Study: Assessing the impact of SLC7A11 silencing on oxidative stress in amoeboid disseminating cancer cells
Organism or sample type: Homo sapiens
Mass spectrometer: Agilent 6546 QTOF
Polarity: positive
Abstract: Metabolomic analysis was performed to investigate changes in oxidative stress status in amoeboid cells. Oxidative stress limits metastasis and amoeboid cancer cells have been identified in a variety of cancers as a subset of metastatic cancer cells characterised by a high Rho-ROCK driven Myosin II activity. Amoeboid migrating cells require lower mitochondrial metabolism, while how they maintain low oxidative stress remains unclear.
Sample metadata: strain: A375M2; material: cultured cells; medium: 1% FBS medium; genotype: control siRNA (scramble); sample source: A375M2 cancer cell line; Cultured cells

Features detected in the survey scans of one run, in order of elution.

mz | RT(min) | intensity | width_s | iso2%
1133.656 | 11.94 | 7.3e3 | 6 | -
1200.702 | 11.94 | 7.1e3 | 8 | -
1199.919 | 11.94 | 7.0e3 | 5 | -
1125.988 | 11.94 | 7.0e3 | 4 | -
1124.917 | 11.94 | 6.5e3 | 11 | -
991.346 | 11.94 | 6.5e3 | 5 | -
1135.176 | 11.94 | 6.2e3 | 7 | -
1120.394 | 11.96 | 2.2e4 | 6 | -
1200.278 | 11.96 | 2.1e4 | 7 | -
1201.916 | 11.96 | 2.0e4 | 6 | -
1050.495 | 11.96 | 1.8e4 | 6 | -
1201.710 | 11.96 | 1.6e4 | 8 | -
1203.205 | 11.96 | 1.6e4 | 4 | -
1201.987 | 11.96 | 1.6e4 | 6 | -
1120.192 | 11.96 | 1.6e4 | 10 | -
1123.257 | 11.96 | 1.5e4 | 9 | -
1050.557 | 11.96 | 1.4e4 | 7 | -
1120.595 | 11.96 | 1.4e4 | 7 | -
1203.416 | 11.96 | 1.3e4 | 8 | -
1050.307 | 11.96 | 1.3e4 | 10 | -
1053.178 | 11.96 | 1.3e4 | 8 | -
1121.524 | 11.96 | 1.3e4 | 7 | -
1123.054 | 11.96 | 1.3e4 | 9 | -
1123.452 | 11.96 | 1.2e4 | 6 | -
1050.179 | 11.96 | 1.2e4 | 9 | -
988.525 | 11.96 | 1.1e4 | 7 | -
1124.722 | 11.96 | 1.1e4 | 7 | -
1124.388 | 11.96 | 1.1e4 | 6 | -
988.584 | 11.96 | 1.1e4 | 7 | -
1203.342 | 11.96 | 1.1e4 | 8 | -
1054.303 | 11.96 | 1.0e4 | 6 | -
1294.448 | 11.96 | 1.0e4 | 5 | -
1295.912 | 11.96 | 9.6e3 | 6 | -
1204.775 | 11.96 | 9.2e3 | 9 | -
989.884 | 11.96 | 9.2e3 | 5 | -
1124.584 | 11.96 | 9.2e3 | 6 | -
1136.250 | 11.96 | 9.1e3 | 8 | -
991.051 | 11.96 | 8.9e3 | 4 | -
989.866 | 11.96 | 8.9e3 | 5 | -
1054.363 | 11.96 | 8.8e3 | 5 | -
